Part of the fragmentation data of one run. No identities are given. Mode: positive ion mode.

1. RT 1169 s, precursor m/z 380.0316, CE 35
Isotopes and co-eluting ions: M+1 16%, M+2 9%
- (311.905) 100

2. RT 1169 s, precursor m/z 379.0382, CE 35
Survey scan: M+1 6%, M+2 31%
- (309.973) 33
- (311.059) 100

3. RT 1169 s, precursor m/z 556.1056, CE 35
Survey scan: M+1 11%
- (315.073) 2
- (409.967) 100
- (457.010) 3
- (475.155) 7
- (492.139) 3
- (511.005) 2
- (533.272) 7
- (538.120) 9
- (539.253) 3
- (543.357) 2

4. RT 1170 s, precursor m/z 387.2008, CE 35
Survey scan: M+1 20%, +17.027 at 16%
- (149.175) 16
- (161.110) 7
- (163.085) 7
- (189.153) 11
- (207.097) 100
- (224.252) 5
- (225.035) 42
- (341.128) 7
- (369.129) 38
- (372.089) 7

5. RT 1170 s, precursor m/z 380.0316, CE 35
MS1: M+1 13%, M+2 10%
- (311.959) 100

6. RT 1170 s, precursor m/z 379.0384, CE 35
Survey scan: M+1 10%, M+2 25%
- (309.918) 32
- (310.953) 100

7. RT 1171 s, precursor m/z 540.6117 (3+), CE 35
- (358.066) 19
- (378.276) 45
- (393.272) 40
- (411.003) 22
- (458.436) 27
- (513.532) 25
- (522.217) 100
- (523.340) 81
- (679.846) 24
- (736.664) 49

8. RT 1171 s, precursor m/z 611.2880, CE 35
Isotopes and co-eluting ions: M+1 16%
- (195.084) 16
- (366.193) 14
- (397.266) 44
- (398.282) 100
- (399.254) 15
- (437.209) 12
- (448.267) 45
- (449.272) 100
- (450.307) 23
- (578.308) 36

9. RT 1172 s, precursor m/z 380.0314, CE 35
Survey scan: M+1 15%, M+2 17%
- (311.962) 100

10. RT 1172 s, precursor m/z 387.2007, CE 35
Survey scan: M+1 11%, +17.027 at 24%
- (207.115) 100
- (225.085) 22
- (328.307) 5
- (341.214) 6
- (351.082) 7
- (354.103) 6
- (369.317) 30
- (372.146) 8
- (378.063) 8
- (383.085) 5

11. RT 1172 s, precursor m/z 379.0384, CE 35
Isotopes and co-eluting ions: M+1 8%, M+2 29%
- (309.980) 32
- (310.966) 100

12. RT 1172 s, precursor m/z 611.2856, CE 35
- (195.103) 14
- (369.210) 12
- (397.253) 47
- (398.293) 100
- (399.260) 16
- (437.195) 14
- (448.209) 42
- (449.196) 100
- (450.274) 21
- (578.238) 35

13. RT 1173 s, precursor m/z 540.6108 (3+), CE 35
- (184.122) 13
- (404.745) 14
- (452.915) 11
- (487.198) 13
- (507.015) 11
- (522.249) 16
- (526.123) 15
- (628.525) 22
- (679.952) 17
- (736.481) 100

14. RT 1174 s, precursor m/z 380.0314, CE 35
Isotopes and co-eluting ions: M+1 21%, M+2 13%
- (311.965) 100

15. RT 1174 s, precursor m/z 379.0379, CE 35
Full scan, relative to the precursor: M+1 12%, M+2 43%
- (310.055) 43
- (310.955) 100

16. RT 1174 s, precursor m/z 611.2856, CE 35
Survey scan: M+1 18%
- (195.097) 15
- (366.230) 13
- (397.317) 48
- (398.269) 100
- (399.264) 16
- (437.198) 13
- (448.379) 51
- (449.280) 91
- (450.253) 17
- (578.307) 33

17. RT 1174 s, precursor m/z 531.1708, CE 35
- (175.187) 14
- (205.109) 2
- (207.105) 100
- (291.203) 3
- (333.249) 2
- (351.065) 30
- (369.093) 96
- (458.243) 2
- (486.066) 3
- (513.380) 3

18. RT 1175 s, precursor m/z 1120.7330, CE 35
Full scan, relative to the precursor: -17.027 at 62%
- (738.423) 61
- (765.288) 50
- (777.984) 84
- (969.975) 37
- (990.140) 100
- (1010.758) 49
- (1027.596) 36
- (1046.360) 46
- (1066.132) 64
- (1078.996) 49

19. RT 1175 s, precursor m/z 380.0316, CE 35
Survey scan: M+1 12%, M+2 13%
- (311.943) 100

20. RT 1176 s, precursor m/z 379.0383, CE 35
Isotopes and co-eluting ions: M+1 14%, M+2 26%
- (309.987) 31
- (310.988) 100

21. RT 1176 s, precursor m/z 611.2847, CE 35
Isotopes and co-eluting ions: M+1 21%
- (195.087) 13
- (366.325) 13
- (397.267) 43
- (398.267) 100
- (399.375) 23
- (448.217) 42
- (449.198) 99
- (450.193) 30
- (578.221) 27
- (579.294) 14

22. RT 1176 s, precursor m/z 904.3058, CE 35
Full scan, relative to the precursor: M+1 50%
- (530.859) 50
- (631.471) 29
- (644.942) 22
- (706.408) 38
- (741.661) 65
- (798.528) 86
- (827.886) 55
- (831.917) 47
- (882.427) 100
- (884.567) 79

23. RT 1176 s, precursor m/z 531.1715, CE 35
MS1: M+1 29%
- (175.036) 16
- (207.064) 100
- (225.114) 5
- (263.331) 4
- (351.119) 39
- (369.072) 91
- (397.132) 2
- (470.232) 2
- (473.967) 2
- (513.173) 5

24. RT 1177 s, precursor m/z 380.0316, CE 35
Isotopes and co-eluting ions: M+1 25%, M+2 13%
- (311.974) 100

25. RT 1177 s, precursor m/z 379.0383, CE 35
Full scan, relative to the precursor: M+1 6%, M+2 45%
- (309.992) 32
- (310.993) 100

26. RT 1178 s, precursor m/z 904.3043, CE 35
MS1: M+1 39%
- (351.003) 19
- (718.234) 29
- (742.470) 100
- (771.877) 27
- (780.763) 20
- (810.517) 24
- (844.475) 31
- (847.718) 78
- (880.475) 48
- (883.443) 59

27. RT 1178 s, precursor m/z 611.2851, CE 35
- (195.075) 14
- (366.234) 13
- (397.267) 41
- (398.284) 100
- (399.335) 16
- (437.221) 13
- (448.247) 41
- (449.272) 98
- (450.337) 15
- (578.282) 31

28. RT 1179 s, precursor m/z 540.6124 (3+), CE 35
- (335.364) 28
- (379.190) 37
- (441.233) 17
- (466.589) 24
- (467.595) 16
- (504.852) 18
- (523.006) 40
- (736.130) 63
- (736.788) 100
- (780.676) 15

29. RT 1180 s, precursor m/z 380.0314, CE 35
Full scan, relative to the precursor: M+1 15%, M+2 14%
- (311.932) 100

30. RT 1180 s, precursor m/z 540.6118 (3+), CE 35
- (298.947) 44
- (361.334) 45
- (378.023) 100
- (393.217) 56
- (411.097) 44
- (452.396) 67
- (466.004) 34
- (511.650) 42
- (522.017) 71
- (527.608) 44

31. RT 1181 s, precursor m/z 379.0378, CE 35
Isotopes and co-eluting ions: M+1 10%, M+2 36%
- (309.989) 31
- (310.960) 100

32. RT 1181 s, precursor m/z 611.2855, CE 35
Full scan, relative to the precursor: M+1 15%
- (195.036) 14
- (366.198) 11
- (397.281) 47
- (398.262) 100
- (399.279) 17
- (437.210) 14
- (448.227) 48
- (449.231) 100
- (450.201) 23
- (578.219) 34

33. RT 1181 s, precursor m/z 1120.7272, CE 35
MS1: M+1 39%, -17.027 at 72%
- (561.338) 35
- (674.181) 34
- (777.929) 50
- (877.455) 45
- (878.151) 38
- (879.692) 34
- (989.821) 100
- (1010.374) 32
- (1093.589) 76
- (1101.822) 33

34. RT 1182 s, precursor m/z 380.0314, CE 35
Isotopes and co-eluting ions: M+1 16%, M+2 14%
- (311.932) 100

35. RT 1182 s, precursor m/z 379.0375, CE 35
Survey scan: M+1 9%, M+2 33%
- (310.007) 29
- (311.013) 100

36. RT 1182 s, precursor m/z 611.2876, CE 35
- (195.169) 13
- (366.253) 11
- (369.250) 11
- (397.262) 50
- (398.258) 96
- (399.241) 21
- (448.206) 46
- (449.226) 100
- (450.217) 25
- (578.229) 31

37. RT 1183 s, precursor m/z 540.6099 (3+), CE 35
- (292.200) 59
- (465.944) 95
- (491.298) 58
- (497.832) 100
- (505.233) 74
- (509.484) 49
- (522.417) 39
- (523.611) 48
- (689.412) 55
- (735.939) 56

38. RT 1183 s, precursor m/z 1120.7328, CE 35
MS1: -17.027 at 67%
- (778.112) 72
- (782.988) 51
- (785.274) 42
- (836.890) 52
- (889.831) 35
- (964.591) 62
- (990.288) 100
- (1007.858) 34
- (1035.591) 54
- (1088.979) 38

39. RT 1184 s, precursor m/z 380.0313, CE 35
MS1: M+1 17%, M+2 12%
- (311.951) 100

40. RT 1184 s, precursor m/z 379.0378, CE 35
- (310.033) 36
- (310.978) 100

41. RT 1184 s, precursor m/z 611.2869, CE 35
- (195.113) 13
- (366.247) 12
- (397.282) 40
- (398.292) 82
- (399.288) 24
- (437.163) 12
- (448.250) 36
- (449.239) 100
- (450.206) 25
- (578.354) 27

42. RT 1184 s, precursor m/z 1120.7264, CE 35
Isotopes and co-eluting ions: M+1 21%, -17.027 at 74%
- (610.007) 55
- (678.003) 37
- (878.019) 47
- (890.029) 66
- (959.147) 46
- (989.928) 100
- (994.557) 49
- (1066.577) 62
- (1078.990) 48
- (1093.853) 41

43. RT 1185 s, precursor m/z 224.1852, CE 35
- (160.976) 10
- (183.026) 86
- (186.955) 13
- (189.035) 8
- (193.187) 7
- (199.072) 10
- (206.109) 9
- (208.206) 100
- (210.056) 7
- (212.913) 17

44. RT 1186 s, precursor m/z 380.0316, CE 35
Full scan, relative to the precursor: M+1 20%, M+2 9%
- (311.875) 100

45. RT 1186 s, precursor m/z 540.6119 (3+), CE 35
- (190.240) 35
- (411.390) 100
- (441.391) 60
- (443.477) 69
- (476.290) 67
- (482.951) 55
- (491.323) 37
- (494.180) 41
- (523.173) 47
- (736.371) 49

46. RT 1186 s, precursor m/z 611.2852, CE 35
- (195.149) 14
- (366.228) 13
- (397.233) 46
- (398.219) 93
- (399.236) 23
- (437.204) 13
- (448.199) 46
- (449.198) 100
- (450.188) 22
- (578.247) 30

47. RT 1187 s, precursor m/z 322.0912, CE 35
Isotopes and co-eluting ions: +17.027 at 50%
- (146.116) 100
- (226.196) 2
- (234.257) 1
- (258.144) 3
- (276.114) 10
- (286.151) 6
- (304.055) 24

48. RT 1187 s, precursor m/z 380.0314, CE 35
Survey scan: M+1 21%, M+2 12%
- (311.925) 100

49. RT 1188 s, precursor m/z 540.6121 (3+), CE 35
- (293.111) 27
- (395.982) 69
- (479.848) 23
- (511.165) 28
- (522.299) 24
- (523.340) 65
- (661.898) 25
- (689.977) 49
- (736.471) 100
- (737.096) 42

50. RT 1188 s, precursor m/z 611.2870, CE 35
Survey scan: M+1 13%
- (195.106) 15
- (397.225) 43
- (398.271) 96
- (399.295) 19
- (437.255) 13
- (448.207) 41
- (449.186) 100
- (450.181) 21
- (578.336) 30
- (579.347) 11

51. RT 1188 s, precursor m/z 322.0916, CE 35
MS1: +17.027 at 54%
- (146.115) 100
- (226.017) 2
- (234.143) 2
- (258.111) 2
- (276.124) 11
- (286.128) 6
- (304.053) 22

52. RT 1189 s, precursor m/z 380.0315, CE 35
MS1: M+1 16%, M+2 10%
- (311.907) 100

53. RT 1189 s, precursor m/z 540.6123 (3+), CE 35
- (154.955) 13
- (335.194) 16
- (459.886) 76
- (491.471) 42
- (494.515) 16
- (522.180) 100
- (523.165) 21
- (530.495) 15
- (697.657) 29
- (736.524) 38

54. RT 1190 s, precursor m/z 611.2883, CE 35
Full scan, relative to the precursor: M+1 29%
- (195.095) 15
- (366.204) 13
- (397.251) 40
- (398.262) 98
- (399.274) 19
- (437.219) 14
- (448.258) 41
- (449.233) 100
- (450.199) 21
- (578.298) 28

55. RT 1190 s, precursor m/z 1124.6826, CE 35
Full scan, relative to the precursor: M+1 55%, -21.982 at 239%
- (994.585) 7
- (995.692) 6
- (1037.709) 4
- (1038.689) 5
- (1065.667) 92
- (1066.677) 100
- (1095.561) 3
- (1096.687) 4
- (1105.656) 20
- (1106.660) 25

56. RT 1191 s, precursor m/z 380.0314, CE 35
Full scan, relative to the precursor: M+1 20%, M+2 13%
- (311.966) 100

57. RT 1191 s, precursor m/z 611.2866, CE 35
- (195.110) 14
- (366.242) 11
- (397.244) 43
- (398.242) 100
- (399.208) 16
- (437.275) 13
- (448.258) 41
- (449.262) 100
- (450.252) 15
- (578.281) 32

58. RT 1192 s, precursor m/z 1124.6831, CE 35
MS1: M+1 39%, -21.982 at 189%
- (863.431) 2
- (864.446) 2
- (994.568) 4
- (995.633) 7
- (1038.710) 4
- (1065.639) 60
- (1066.614) 100
- (1096.661) 4
- (1105.652) 14
- (1106.607) 27

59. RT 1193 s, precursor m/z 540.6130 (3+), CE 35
- (358.296) 35
- (409.377) 34
- (410.356) 39
- (411.246) 60
- (459.410) 31
- (522.378) 64
- (523.379) 100
- (614.635) 95
- (718.476) 38
- (736.440) 46

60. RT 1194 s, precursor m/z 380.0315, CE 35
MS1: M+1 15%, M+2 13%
- (311.931) 100

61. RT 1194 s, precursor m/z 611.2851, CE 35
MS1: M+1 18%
- (195.121) 13
- (366.262) 10
- (397.284) 44
- (398.285) 100
- (399.286) 18
- (437.136) 12
- (448.238) 37
- (449.256) 92
- (450.327) 18
- (578.343) 27

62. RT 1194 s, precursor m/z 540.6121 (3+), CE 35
- (284.339) 59
- (368.389) 66
- (411.058) 82
- (482.172) 62
- (494.401) 35
- (496.991) 60
- (522.244) 44
- (719.225) 52
- (728.062) 50
- (736.222) 100

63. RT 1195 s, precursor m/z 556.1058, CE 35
- (162.095) 17
- (340.881) 2
- (409.990) 100
- (490.277) 2
- (512.994) 2
- (523.155) 3
- (537.603) 3
- (538.990) 6
- (542.988) 5
- (543.956) 2

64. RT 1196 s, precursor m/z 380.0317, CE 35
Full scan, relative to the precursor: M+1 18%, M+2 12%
- (311.909) 100

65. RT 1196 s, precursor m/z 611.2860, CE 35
- (195.101) 16
- (366.239) 14
- (397.258) 47
- (398.297) 100
- (399.359) 26
- (448.242) 44
- (449.228) 97
- (450.290) 32
- (578.225) 30
- (579.366) 14

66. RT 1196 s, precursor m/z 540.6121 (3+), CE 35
- (352.571) 33
- (393.349) 100
- (410.929) 75
- (420.163) 37
- (454.105) 39
- (476.925) 43
- (483.031) 34
- (509.657) 32
- (522.315) 44
- (866.309) 36

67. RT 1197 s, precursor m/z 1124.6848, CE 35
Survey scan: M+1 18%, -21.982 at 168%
- (994.588) 8
- (995.663) 7
- (1037.682) 3
- (1038.646) 3
- (1065.637) 100
- (1066.655) 98
- (1095.665) 4
- (1096.661) 4
- (1105.656) 22
- (1106.612) 26

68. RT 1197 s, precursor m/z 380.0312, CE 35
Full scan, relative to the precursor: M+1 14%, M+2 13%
- (311.949) 100

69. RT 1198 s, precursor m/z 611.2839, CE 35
- (195.145) 14
- (366.244) 10
- (397.257) 45
- (398.283) 100
- (399.325) 16
- (437.192) 13
- (448.237) 41
- (449.206) 94
- (450.184) 17
- (578.301) 29

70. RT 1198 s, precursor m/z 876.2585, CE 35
- (333.069) 2
- (351.183) 19
- (369.049) 65
- (489.920) 2
- (530.960) 100
- (651.599) 3
- (652.206) 10
- (713.405) 4
- (731.033) 2
- (787.647) 2

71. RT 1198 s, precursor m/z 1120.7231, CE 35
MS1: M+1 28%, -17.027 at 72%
- (665.776) 49
- (747.263) 35
- (765.563) 36
- (808.711) 73
- (879.769) 27
- (973.617) 35
- (990.070) 89
- (994.795) 67
- (1062.690) 28
- (1093.709) 100

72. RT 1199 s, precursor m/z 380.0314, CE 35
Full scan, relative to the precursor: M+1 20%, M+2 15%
- (311.907) 100

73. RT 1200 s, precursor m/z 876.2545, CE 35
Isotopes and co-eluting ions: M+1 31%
- (351.234) 14
- (369.093) 54
- (438.762) 2
- (489.829) 3
- (530.282) 3
- (530.983) 100
- (651.968) 11
- (714.160) 2
- (754.875) 3
- (817.266) 2

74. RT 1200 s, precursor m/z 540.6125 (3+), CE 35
- (322.366) 87
- (405.379) 44
- (439.626) 100
- (459.136) 43
- (461.462) 45
- (522.379) 45
- (523.313) 88
- (566.458) 40
- (718.571) 38
- (736.281) 71

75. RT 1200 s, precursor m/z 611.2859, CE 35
- (195.067) 12
- (366.212) 13
- (397.220) 45
- (398.231) 93
- (399.251) 24
- (437.225) 13
- (448.281) 40
- (449.241) 100
- (450.265) 24
- (578.315) 28

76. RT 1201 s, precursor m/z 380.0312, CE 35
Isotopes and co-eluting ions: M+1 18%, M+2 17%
- (311.938) 100

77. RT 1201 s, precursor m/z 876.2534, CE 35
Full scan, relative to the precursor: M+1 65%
- (277.033) 2
- (351.013) 20
- (369.113) 64
- (490.014) 3
- (531.014) 100
- (651.994) 8
- (713.904) 3
- (754.968) 3
- (782.836) 3
- (858.276) 6

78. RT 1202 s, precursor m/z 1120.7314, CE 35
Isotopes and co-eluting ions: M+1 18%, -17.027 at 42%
- (589.419) 21
- (680.652) 21
- (778.132) 23
- (864.038) 24
- (958.558) 21
- (964.569) 24
- (990.263) 100
- (1007.786) 20
- (1062.680) 22
- (1093.732) 39

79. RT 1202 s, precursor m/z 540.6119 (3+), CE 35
- (232.992) 35
- (411.096) 52
- (497.493) 34
- (507.332) 100
- (511.611) 49
- (522.374) 78
- (616.290) 76
- (729.288) 41
- (736.748) 48
- (1119.946) 37

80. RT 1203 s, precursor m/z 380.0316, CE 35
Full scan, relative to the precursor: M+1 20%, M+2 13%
- (311.943) 100

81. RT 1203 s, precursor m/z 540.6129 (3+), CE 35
- (314.718) 79
- (372.330) 51
- (386.705) 78
- (419.140) 85
- (459.269) 88
- (471.972) 48
- (519.006) 41
- (522.485) 78
- (610.489) 100
- (736.499) 96

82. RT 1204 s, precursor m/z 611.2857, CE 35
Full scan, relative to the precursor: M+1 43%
- (195.089) 16
- (366.248) 11
- (397.227) 48
- (398.227) 100
- (399.302) 17
- (437.200) 12
- (448.201) 42
- (449.211) 100
- (450.278) 19
- (578.254) 35

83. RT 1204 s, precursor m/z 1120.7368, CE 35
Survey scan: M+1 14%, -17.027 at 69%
- (777.957) 14
- (784.460) 25
- (890.139) 62
- (958.691) 33
- (990.304) 100
- (994.726) 28
- (1007.730) 17
- (1045.701) 23
- (1076.838) 25
- (1093.704) 31

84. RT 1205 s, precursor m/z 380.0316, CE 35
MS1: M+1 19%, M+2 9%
- (311.993) 100

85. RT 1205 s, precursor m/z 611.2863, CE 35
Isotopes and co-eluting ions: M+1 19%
- (195.157) 13
- (366.301) 11
- (397.275) 46
- (398.271) 100
- (399.311) 13
- (437.231) 12
- (448.244) 41
- (449.245) 94
- (450.279) 13
- (578.279) 32

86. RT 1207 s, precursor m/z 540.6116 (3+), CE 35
- (328.560) 18
- (378.401) 27
- (391.415) 18
- (395.957) 30
- (442.046) 20
- (491.232) 21
- (496.363) 20
- (736.261) 100
- (737.276) 29
- (768.763) 28

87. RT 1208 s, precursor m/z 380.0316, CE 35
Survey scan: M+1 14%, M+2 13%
- (311.933) 100

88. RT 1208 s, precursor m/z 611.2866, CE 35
- (195.113) 13
- (369.259) 11
- (397.259) 41
- (398.240) 96
- (399.193) 22
- (437.198) 14
- (448.274) 42
- (449.250) 100
- (450.195) 21
- (578.310) 26

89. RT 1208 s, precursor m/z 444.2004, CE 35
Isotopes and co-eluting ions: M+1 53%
- (355.159) 1
- (367.115) 9
- (385.103) 100

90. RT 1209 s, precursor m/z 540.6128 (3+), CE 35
- (234.387) 84
- (261.247) 41
- (341.224) 52
- (378.383) 67
- (392.476) 50
- (399.242) 58
- (411.061) 83
- (419.346) 41
- (522.319) 76
- (736.222) 100

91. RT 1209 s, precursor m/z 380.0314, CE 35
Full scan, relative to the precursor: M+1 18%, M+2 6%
- (311.898) 100

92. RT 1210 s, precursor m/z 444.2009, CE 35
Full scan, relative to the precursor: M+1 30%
- (355.251) 2
- (367.212) 11
- (385.136) 100

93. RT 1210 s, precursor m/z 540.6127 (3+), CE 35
- (297.249) 30
- (324.319) 35
- (367.119) 56
- (378.075) 98
- (401.176) 84
- (410.945) 43
- (456.212) 30
- (491.301) 95
- (522.563) 100
- (736.230) 68

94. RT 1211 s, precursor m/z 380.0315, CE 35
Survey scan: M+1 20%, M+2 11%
- (311.959) 100

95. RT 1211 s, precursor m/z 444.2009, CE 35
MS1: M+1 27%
- (355.163) 1
- (367.251) 10
- (385.097) 100

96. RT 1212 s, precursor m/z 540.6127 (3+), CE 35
- (289.830) 44
- (336.212) 57
- (385.489) 37
- (410.227) 34
- (411.393) 52
- (419.303) 89
- (504.953) 43
- (522.402) 65
- (736.421) 100
- (829.302) 43

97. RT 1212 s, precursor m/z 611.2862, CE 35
- (195.138) 15
- (366.258) 14
- (397.312) 47
- (398.297) 99
- (399.304) 25
- (437.207) 14
- (448.220) 45
- (449.250) 100
- (450.282) 30
- (578.261) 31

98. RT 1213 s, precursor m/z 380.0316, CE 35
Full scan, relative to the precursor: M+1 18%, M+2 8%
- (311.938) 100

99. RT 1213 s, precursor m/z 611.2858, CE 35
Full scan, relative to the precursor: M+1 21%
- (195.115) 14
- (366.210) 10
- (397.251) 44
- (398.255) 99
- (399.364) 15
- (437.188) 14
- (448.229) 44
- (449.213) 100
- (450.162) 17
- (578.312) 26

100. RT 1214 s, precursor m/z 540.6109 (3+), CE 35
- (356.344) 33
- (401.158) 47
- (402.210) 77
- (419.307) 71
- (437.480) 63
- (440.347) 33
- (522.068) 49
- (523.289) 59
- (527.424) 29
- (718.948) 100

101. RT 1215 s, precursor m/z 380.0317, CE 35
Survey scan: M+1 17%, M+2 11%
- (311.950) 100

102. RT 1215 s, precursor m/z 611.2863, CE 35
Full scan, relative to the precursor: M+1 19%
- (195.117) 16
- (366.314) 13
- (397.292) 46
- (398.287) 96
- (399.275) 26
- (437.184) 13
- (448.224) 39
- (449.244) 100
- (450.283) 27
- (578.305) 31

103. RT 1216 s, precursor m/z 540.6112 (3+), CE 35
- (214.999) 12
- (377.947) 15
- (379.005) 13
- (387.736) 13
- (419.552) 15
- (459.805) 12
- (494.139) 15
- (522.316) 21
- (523.503) 25
- (736.415) 100

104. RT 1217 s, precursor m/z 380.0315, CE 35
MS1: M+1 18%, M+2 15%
- (311.932) 100

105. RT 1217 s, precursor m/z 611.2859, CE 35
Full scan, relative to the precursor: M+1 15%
- (195.105) 15
- (366.267) 12
- (397.222) 46
- (398.238) 96
- (399.222) 16
- (437.218) 13
- (448.267) 41
- (449.245) 100
- (450.201) 17
- (578.323) 32

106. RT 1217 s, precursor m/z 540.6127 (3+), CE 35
- (308.123) 7
- (340.961) 14
- (416.430) 15
- (458.617) 17
- (497.884) 10
- (593.401) 6
- (736.656) 100
- (754.542) 7
- (1065.305) 7
- (1066.672) 7

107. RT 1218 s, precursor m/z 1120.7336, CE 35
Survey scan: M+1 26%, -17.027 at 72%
- (666.135) 24
- (674.600) 22
- (777.629) 17
- (878.023) 21
- (889.974) 61
- (932.665) 14
- (958.529) 16
- (990.195) 100
- (1007.577) 42
- (1093.607) 37

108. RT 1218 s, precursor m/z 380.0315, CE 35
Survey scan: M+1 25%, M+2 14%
- (311.967) 100

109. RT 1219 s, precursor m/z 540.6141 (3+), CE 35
- (378.204) 100
- (404.733) 38
- (440.224) 58
- (462.460) 49
- (505.154) 24
- (507.515) 36
- (511.911) 25
- (522.186) 34
- (524.204) 26
- (679.945) 63

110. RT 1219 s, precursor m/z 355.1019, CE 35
- (193.075) 100

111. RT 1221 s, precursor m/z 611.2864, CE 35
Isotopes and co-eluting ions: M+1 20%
- (195.089) 14
- (397.302) 47
- (398.267) 100
- (399.276) 21
- (437.196) 12
- (448.343) 49
- (449.300) 97
- (450.253) 25
- (578.297) 29
- (579.284) 12

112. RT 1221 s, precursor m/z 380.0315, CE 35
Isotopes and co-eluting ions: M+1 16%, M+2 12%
- (311.952) 100

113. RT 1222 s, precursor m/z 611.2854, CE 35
- (195.143) 13
- (366.262) 13
- (397.283) 47
- (398.260) 100
- (399.370) 19
- (437.207) 13
- (448.368) 54
- (449.252) 95
- (450.199) 20
- (578.220) 38

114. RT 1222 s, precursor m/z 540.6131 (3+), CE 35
- (359.895) 36
- (378.206) 81
- (414.160) 33
- (451.521) 48
- (460.075) 55
- (497.935) 53
- (509.582) 100
- (518.611) 48
- (736.922) 37
- (808.229) 52

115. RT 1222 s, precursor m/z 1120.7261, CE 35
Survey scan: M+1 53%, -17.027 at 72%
- (604.382) 27
- (778.100) 36
- (863.994) 49
- (877.934) 23
- (901.362) 54
- (970.062) 36
- (1007.487) 100
- (1010.708) 34
- (1093.579) 71
- (1102.760) 49

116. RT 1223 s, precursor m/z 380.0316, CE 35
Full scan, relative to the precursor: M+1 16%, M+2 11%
- (311.935) 100

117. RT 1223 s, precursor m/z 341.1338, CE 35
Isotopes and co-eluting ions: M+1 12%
- (162.086) 42
- (218.176) 13
- (250.163) 9
- (252.084) 70
- (281.297) 7
- (295.311) 21
- (323.154) 80
- (323.888) 100
- (325.079) 12
- (326.277) 12

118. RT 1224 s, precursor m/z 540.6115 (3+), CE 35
- (223.423) 68
- (327.469) 49
- (377.287) 48
- (452.324) 73
- (467.237) 69
- (469.097) 75
- (482.796) 77
- (496.933) 49
- (522.293) 59
- (736.430) 100

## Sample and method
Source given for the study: Brassica oleracea var. capitata
Instrument: LTQ-FT (Thermo Fisher Scientific)
Sample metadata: cultivar: Kanroku; organism: Brassica oleracea var. capitata; tissue: leaf
Dataset: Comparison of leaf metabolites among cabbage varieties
